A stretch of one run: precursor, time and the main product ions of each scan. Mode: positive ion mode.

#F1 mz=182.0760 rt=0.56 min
91.0528 | 5%; 95.0473 | 2%; 119.0487 | 14%; 123.0439 | 25%; 136.0762 | 100%; 137.0788 | 5%; 147.0451 | 16%; 165.0554 | 74%; 166.0598 | 2%

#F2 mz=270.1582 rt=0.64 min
106.0488 | 2%; 108.0496 | 4%; 117.0758 | 3%; 125.0698 | 4%; 136.0736 | 3%; 137.0452 | 2%; 140.9641 | 4%; 141.0682 | 5%; 152.0586 | 3%; 153.0583 | 2%; 156.0754 | 3%; 158.0988 | 3%; 165.1019 | 12%; 192.1160 | 3%; 210.1269 | 4%; 211.0593 | 4%; 211.1090 | 76%; 212.1111 | 6%; 213.1127 | 3%; 228.1432 | 3%; 241.0461 | 3%; 241.1890 | 5%; 253.1243 | 2%; 270.1559 | 100%

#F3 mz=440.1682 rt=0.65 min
84.0426 | 5%; 123.0468 | 13%; 135.9081 | 4%; 136.0765 | 52%; 136.1191 | 5%; 147.0476 | 10%; 165.0248 | 6%; 165.0540 | 26%; 165.1000 | 5%; 166.0539 | 7%; 176.0273 | 7%; 177.0737 | 4%; 182.0418 | 4%; 182.0833 | 100%; 183.0829 | 21%; 183.2332 | 4%; 197.0833 | 3%; 226.0434 | 6%; 228.8989 | 4%; 259.0965 | 22%; 269.9536 | 5%; 301.0152 | 5%; 305.9844 | 5%; 326.1189 | 4%; 351.1154 | 6%; 353.9597 | 3%; 370.1628 | 4%; 403.3546 | 5%; 405.1540 | 5%; 407.1210 | 4%; 438.2068 | 7%

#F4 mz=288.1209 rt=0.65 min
87.0536 | 7%; 100.0405 | 10%; 116.0699 | 100%; 118.0745 | 9%; 127.0470 | 18%; 128.0674 | 5%; 145.0614 | 28%; 156.0652 | 11%; 165.0590 | 10%; 165.0884 | 10%; 173.0538 | 10%; 173.0944 | 24%; 187.1120 | 6%; 207.0100 | 8%; 212.9354 | 7%; 224.1068 | 15%; 265.8813 | 6%; 269.0207 | 10%; 269.1151 | 5%; 270.1067 | 24%; 271.1131 | 5%; 280.9253 | 10%; 288.1200 | 38%

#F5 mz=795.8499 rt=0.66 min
136.0729 | 13%; 137.0479 | 7%; 137.0777 | 4%; 142.0212 | 4%; 165.0304 | 4%; 165.0556 | 34%; 182.0822 | 100%; 183.0820 | 5%; 184.0871 | 4%; 185.0798 | 4%; 226.0495 | 3%; 239.9845 | 4%; 249.9274 | 4%; 266.9834 | 4%; 292.9278 | 5%; 310.0070 | 4%; 314.0671 | 5%; 325.1173 | 4%; 329.9600 | 9%; 334.9492 | 4%; 357.0879 | 3%; 358.1342 | 3%; 360.9756 | 5%; 414.0170 | 4%; 417.9497 | 4%; 473.1028 | 4%; 524.1024 | 5%; 608.0869 | 5%; 611.7031 | 5%; 614.1333 | 8%; 621.9434 | 4%; 622.0320 | 8%; 623.0171 | 4%; 623.0514 | 5%; 636.7260 | 4%; 685.3999 | 4%

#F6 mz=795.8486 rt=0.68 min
119.0500 | 10%; 133.1080 | 4%; 136.0752 | 31%; 137.0748 | 4%; 147.0479 | 8%; 148.0492 | 4%; 165.0546 | 45%; 166.0607 | 7%; 167.0702 | 7%; 182.0805 | 100%; 183.0798 | 21%; 192.0537 | 4%; 233.0458 | 6%; 245.9385 | 5%; 281.0821 | 5%; 288.0033 | 10%; 311.0558 | 6%; 318.9709 | 5%; 360.9659 | 17%; 369.0835 | 4%; 423.1961 | 4%; 433.4508 | 6%; 454.4972 | 4%; 470.1627 | 4%; 477.9753 | 6%; 484.1111 | 5%; 518.0115 | 4%; 522.7001 | 4%; 526.8278 | 4%; 538.1291 | 4%; 555.0885 | 6%; 643.9831 | 8%; 645.0204 | 4%; 648.9094 | 4%; 705.9658 | 4%; 734.0393 | 4%

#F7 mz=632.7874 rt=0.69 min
175.0130 | 2%; 180.0553 | 2%; 189.0659 | 5%; 192.0499 | 6%; 233.0574 | 57%; 263.0081 | 2%; 314.9647 | 2%; 318.9624 | 5%; 358.0576 | 2%; 360.8975 | 3%; 360.9684 | 100%; 361.2526 | 2%; 361.9735 | 11%; 373.1656 | 2%; 374.1904 | 2%; 385.0959 | 2%; 429.1857 | 3%; 447.0187 | 2%; 487.8703 | 7%; 494.7248 | 2%; 499.2419 | 3%; 541.5370 | 2%; 585.1162 | 2%; 614.7900 | 12%; 632.7798 | 9%

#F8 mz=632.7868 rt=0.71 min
128.0372 | 2%; 148.0426 | 3%; 188.0580 | 7%; 192.0542 | 7%; 219.0452 | 4%; 225.0894 | 2%; 233.0558 | 50%; 234.0574 | 6%; 255.0469 | 3%; 265.1148 | 2%; 314.9606 | 3%; 318.9537 | 4%; 342.9597 | 4%; 360.9185 | 3%; 360.9690 | 100%; 361.9724 | 22%; 487.8814 | 3%; 614.7809 | 11%; 615.7626 | 3%; 632.7872 | 6%

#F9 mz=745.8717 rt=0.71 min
86.0958 | 17%; 129.0535 | 6%; 132.1007 | 100%; 133.1116 | 8%; 163.0427 | 3%; 233.0592 | 11%; 256.0357 | 5%; 314.9636 | 9%; 315.9662 | 4%; 317.0645 | 3%; 340.9435 | 4%; 361.9660 | 6%; 372.8483 | 5%; 419.0065 | 3%; 420.1808 | 3%; 455.9925 | 3%; 487.8736 | 3%; 488.8713 | 3%; 507.1479 | 3%; 513.2139 | 4%; 517.0208 | 4%; 531.6318 | 5%; 550.3006 | 6%; 614.7842 | 3%; 626.7399 | 5%; 632.7589 | 4%; 635.4109 | 4%; 642.8633 | 3%; 643.1483 | 4%; 644.7345 | 4%; 646.7378 | 4%; 649.1300 | 4%; 670.7297 | 5%; 698.7403 | 3%; 706.0000 | 7%; 716.7254 | 3%

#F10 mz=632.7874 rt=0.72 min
189.0695 | 5%; 192.0523 | 6%; 233.0555 | 36%; 234.0585 | 8%; 236.0662 | 2%; 318.9563 | 5%; 360.9684 | 100%; 361.9709 | 13%; 487.8690 | 3%; 614.7727 | 8%; 632.7907 | 6%

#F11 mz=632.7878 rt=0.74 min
187.0475 | 3%; 192.0529 | 11%; 233.0560 | 49%; 234.0598 | 7%; 318.9554 | 4%; 360.9680 | 100%; 361.9706 | 12%; 487.8715 | 6%; 614.7739 | 9%; 632.7885 | 8%

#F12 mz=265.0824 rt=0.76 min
81.0445 | 11%; 104.0526 | 20%; 121.0602 | 6%; 122.0711 | 36%; 123.0757 | 8%; 133.0057 | 6%; 133.0290 | 13%; 136.0625 | 6%; 144.0460 | 20%; 150.0578 | 40%; 171.0773 | 5%; 173.0969 | 5%; 200.1244 | 16%; 207.0395 | 6%; 218.1364 | 6%; 219.0785 | 17%; 228.0911 | 10%; 231.0224 | 7%; 238.0770 | 10%; 246.1321 | 26%; 254.0394 | 9%; 265.0822 | 100%

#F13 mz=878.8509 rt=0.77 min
122.0739 | 9%; 137.0481 | 16%; 150.0564 | 8%; 151.0564 | 6%; 179.0763 | 7%; 187.1071 | 9%; 219.0841 | 7%; 245.9405 | 7%; 247.0741 | 5%; 249.0986 | 10%; 261.1221 | 8%; 265.0860 | 38%; 266.0753 | 6%; 269.0857 | 7%; 308.9355 | 8%; 314.9662 | 13%; 336.8294 | 6%; 336.9451 | 9%; 386.9095 | 5%; 445.9662 | 6%; 447.9618 | 7%; 480.8233 | 5%; 502.8811 | 6%; 560.8420 | 7%; 621.9944 | 10%; 634.2786 | 9%; 636.7559 | 100%; 637.7557 | 23%; 638.7566 | 6%; 640.9435 | 5%; 644.0078 | 5%; 644.0517 | 7%; 685.4952 | 9%; 716.9324 | 6%; 831.7951 | 10%

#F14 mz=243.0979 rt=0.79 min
84.0438 | 4%; 86.0611 | 19%; 116.0746 | 2%; 167.1047 | 2%; 169.0923 | 3%; 173.0903 | 2%; 196.1094 | 3%; 197.0919 | 12%; 198.0944 | 6%; 225.0887 | 100%; 226.0920 | 12%; 234.0405 | 2%; 243.1006 | 27%

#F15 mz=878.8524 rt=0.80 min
127.0866 | 8%; 137.0470 | 7%; 150.0493 | 8%; 152.0543 | 8%; 164.0355 | 7%; 171.0785 | 12%; 187.1174 | 10%; 197.0950 | 9%; 219.0886 | 11%; 248.0768 | 7%; 263.1324 | 8%; 265.0862 | 41%; 265.1197 | 10%; 360.9579 | 7%; 361.9641 | 7%; 417.1349 | 14%; 462.1136 | 6%; 480.8080 | 7%; 498.8455 | 6%; 533.2069 | 10%; 570.4499 | 7%; 571.2847 | 7%; 615.9027 | 8%; 633.7531 | 17%; 636.7535 | 100%; 637.0731 | 7%; 637.7675 | 22%; 639.4388 | 9%; 642.0913 | 6%; 661.8963 | 7%; 674.9739 | 7%; 707.4438 | 11%; 733.8348 | 8%; 781.7534 | 7%; 784.7131 | 8%; 785.7905 | 11%

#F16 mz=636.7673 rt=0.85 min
160.0626 | 11%; 187.0464 | 25%; 211.0525 | 28%; 232.0611 | 17%; 233.0568 | 76%; 234.0614 | 28%; 235.0662 | 15%; 239.0377 | 14%; 245.0009 | 14%; 272.9554 | 16%; 274.9656 | 12%; 314.9606 | 48%; 318.9514 | 21%; 319.9603 | 12%; 326.1612 | 16%; 340.9441 | 11%; 342.9582 | 13%; 360.9678 | 67%; 361.9659 | 100%; 362.9788 | 36%; 392.9873 | 12%; 448.9796 | 11%; 455.2768 | 15%; 466.8764 | 14%; 483.2837 | 12%; 486.8747 | 16%; 488.8654 | 18%; 489.8760 | 25%; 516.8502 | 15%; 548.0473 | 14%; 553.6125 | 16%; 558.8587 | 17%; 596.7748 | 11%; 626.7284 | 18%; 633.7480 | 44%; 634.2386 | 11%

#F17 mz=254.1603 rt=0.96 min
120.0790 | 5%; 126.0724 | 5%; 136.9036 | 6%; 137.0482 | 9%; 138.0468 | 6%; 167.1283 | 10%; 195.1122 | 43%; 196.0996 | 6%; 208.9902 | 6%; 210.1337 | 5%; 213.9211 | 13%; 235.9580 | 5%; 254.1637 | 100%

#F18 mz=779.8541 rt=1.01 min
120.0811 | 81%; 157.0446 | 11%; 157.0787 | 10%; 165.9614 | 4%; 166.0863 | 100%; 167.0891 | 5%; 187.0502 | 5%; 188.0545 | 7%; 234.0695 | 5%; 266.0634 | 5%; 342.9493 | 5%; 360.9659 | 20%; 382.9691 | 7%; 396.1147 | 5%; 556.8056 | 5%; 558.8817 | 11%; 566.4050 | 8%; 610.7413 | 5%; 633.7584 | 8%; 636.7697 | 9%; 644.0094 | 4%; 663.7361 | 7%; 700.7031 | 4%; 705.9541 | 5%; 706.7552 | 5%; 716.6837 | 5%; 740.7240 | 6%; 758.7740 | 6%

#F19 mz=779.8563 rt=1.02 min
120.0802 | 53%; 121.0834 | 12%; 131.0486 | 2%; 149.0608 | 2%; 157.0500 | 9%; 158.9631 | 3%; 160.0617 | 2%; 166.0489 | 3%; 166.0863 | 100%; 167.0914 | 4%; 168.0866 | 3%; 215.0421 | 2%; 233.0585 | 4%; 267.0392 | 3%; 302.9356 | 2%; 314.9608 | 2%; 315.9802 | 2%; 318.9651 | 2%; 321.1109 | 2%; 360.9716 | 9%; 370.8150 | 2%; 431.0056 | 3%; 431.8974 | 3%; 442.8828 | 2%; 483.9312 | 2%; 487.8856 | 3%; 500.8888 | 4%; 514.8095 | 2%; 541.9442 | 3%; 614.7598 | 2%; 636.7603 | 3%; 664.7567 | 2%; 670.7841 | 4%; 719.8197 | 5%; 779.8590 | 5%

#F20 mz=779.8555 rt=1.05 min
120.0803 | 32%; 149.0618 | 2%; 166.0862 | 100%; 167.0896 | 11%; 233.0527 | 4%; 360.9737 | 5%; 779.8654 | 4%

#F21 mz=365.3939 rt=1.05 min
126.0923 | 7%; 166.8351 | 6%; 166.8668 | 100%; 187.0480 | 10%; 189.9801 | 6%; 202.0065 | 6%; 203.0619 | 8%; 215.0858 | 5%; 231.9208 | 8%; 241.9177 | 7%; 270.8785 | 11%; 271.9372 | 8%; 273.9351 | 6%; 274.9729 | 6%; 276.9430 | 9%; 330.9270 | 11%; 333.2429 | 6%; 340.9635 | 6%; 343.8930 | 7%; 344.8816 | 39%; 345.3724 | 12%; 353.8815 | 80%; 357.2338 | 6%; 358.9527 | 10%

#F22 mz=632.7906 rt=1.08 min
189.0680 | 4%; 192.0548 | 8%; 233.0564 | 47%; 234.0587 | 10%; 314.9601 | 3%; 318.9586 | 6%; 360.9681 | 100%; 361.9682 | 11%; 362.9708 | 2%; 487.8718 | 9%; 614.7769 | 11%; 632.7870 | 8%

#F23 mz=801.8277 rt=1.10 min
166.8663 | 8%; 191.0669 | 6%; 276.9886 | 5%; 277.9619 | 6%; 314.9244 | 9%; 314.9620 | 27%; 336.9180 | 9%; 350.3855 | 8%; 375.9545 | 7%; 382.9517 | 6%; 386.9409 | 6%; 387.9148 | 7%; 414.2119 | 10%; 424.8758 | 8%; 472.8625 | 6%; 626.7384 | 5%; 629.7936 | 5%; 636.6113 | 6%; 636.6780 | 17%; 636.7573 | 100%; 637.7551 | 5%; 639.0789 | 7%; 645.0168 | 9%; 659.7675 | 9%; 662.7886 | 8%; 688.2712 | 6%; 705.9604 | 6%; 712.7928 | 6%; 714.8067 | 6%; 734.2709 | 7%

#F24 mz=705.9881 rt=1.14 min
243.9460 | 7%; 289.0481 | 7%; 294.0214 | 13%; 303.0850 | 8%; 330.9470 | 6%; 334.0217 | 8%; 401.0988 | 9%; 405.0303 | 11%; 405.9157 | 8%; 409.8528 | 12%; 429.8832 | 8%; 432.9233 | 11%; 466.9438 | 7%; 507.8538 | 8%; 515.0521 | 8%; 518.0073 | 8%; 521.3210 | 8%; 535.1956 | 6%; 538.0059 | 15%; 538.2001 | 8%; 541.3843 | 18%; 542.9394 | 11%; 545.1248 | 6%; 550.8965 | 8%; 581.1469 | 5%; 602.0413 | 20%; 615.9730 | 5%; 643.3097 | 8%; 643.9573 | 7%; 644.0179 | 100%; 644.1171 | 9%; 666.3734 | 8%; 686.9088 | 5%; 702.7476 | 7%

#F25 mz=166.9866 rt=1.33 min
84.9607 | 41%; 102.9683 | 5%; 120.0814 | 100%; 120.9811 | 7%; 121.0852 | 23%; 121.9719 | 5%; 124.0871 | 4%; 125.0601 | 5%; 131.0536 | 8%; 149.0632 | 9%; 151.0121 | 5%; 161.9988 | 10%

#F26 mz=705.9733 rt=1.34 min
193.0404 | 5%; 264.9352 | 5%; 300.7753 | 5%; 310.9308 | 4%; 354.9157 | 5%; 359.0308 | 3%; 384.8349 | 3%; 411.9805 | 7%; 443.1357 | 3%; 454.9032 | 6%; 501.5514 | 5%; 533.9736 | 4%; 536.8127 | 3%; 546.9437 | 5%; 562.0002 | 4%; 570.8182 | 6%; 571.4683 | 4%; 572.4833 | 8%; 582.0167 | 4%; 592.1979 | 7%; 595.1356 | 6%; 602.0196 | 10%; 611.3293 | 5%; 615.1121 | 3%; 622.0283 | 4%; 643.9085 | 6%; 644.0083 | 100%; 645.0280 | 17%; 685.9760 | 11%; 705.9780 | 31%

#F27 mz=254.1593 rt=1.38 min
98.0565 | 4%; 115.0047 | 3%; 125.0732 | 4%; 137.0461 | 6%; 167.1168 | 11%; 168.1198 | 6%; 172.0901 | 4%; 185.0827 | 7%; 194.1373 | 4%; 195.1128 | 91%; 195.9127 | 3%; 196.1118 | 8%; 213.9306 | 6%; 220.1034 | 3%; 226.9981 | 5%; 231.0895 | 3%; 237.1328 | 5%; 238.1418 | 5%; 238.7642 | 4%; 251.0417 | 4%; 254.1629 | 100%

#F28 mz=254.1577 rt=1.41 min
108.0798 | 3%; 125.0722 | 8%; 139.1263 | 5%; 167.1189 | 9%; 168.1253 | 7%; 184.9917 | 4%; 194.1297 | 8%; 194.7857 | 6%; 195.1116 | 61%; 195.1378 | 5%; 196.1120 | 14%; 197.0078 | 3%; 210.0653 | 5%; 212.1332 | 3%; 219.0956 | 3%; 219.9460 | 5%; 231.9325 | 3%; 235.9461 | 4%; 237.1350 | 4%; 239.1540 | 3%; 240.9432 | 4%; 251.0247 | 6%; 254.1603 | 100%

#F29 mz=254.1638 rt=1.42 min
99.0453 | 3%; 125.0706 | 6%; 154.0710 | 3%; 167.1192 | 13%; 168.1195 | 10%; 171.1369 | 4%; 194.1299 | 4%; 195.1145 | 97%; 196.1173 | 20%; 210.0710 | 3%; 212.1449 | 2%; 213.9223 | 3%; 234.9517 | 6%; 237.1377 | 3%; 238.1407 | 3%; 254.1622 | 100%

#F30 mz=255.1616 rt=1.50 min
84.0851 | 6%; 84.9620 | 4%; 98.0630 | 5%; 125.0712 | 17%; 126.0772 | 5%; 154.0755 | 5%; 164.9883 | 4%; 167.1176 | 27%; 169.9301 | 4%; 177.1136 | 3%; 192.9854 | 5%; 194.1098 | 4%; 194.1304 | 10%; 195.1147 | 100%; 196.1101 | 5%; 209.8733 | 5%; 237.1313 | 7%; 238.1312 | 4%; 239.1552 | 6%

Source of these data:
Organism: Homo sapiens
Mass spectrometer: maXis impact HD
Study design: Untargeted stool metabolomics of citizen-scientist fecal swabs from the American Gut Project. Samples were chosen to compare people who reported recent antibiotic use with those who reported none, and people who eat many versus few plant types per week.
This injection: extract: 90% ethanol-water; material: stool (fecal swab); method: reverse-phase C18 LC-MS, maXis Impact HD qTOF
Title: American Gut Phase 1 - Metabolomics
MassIVE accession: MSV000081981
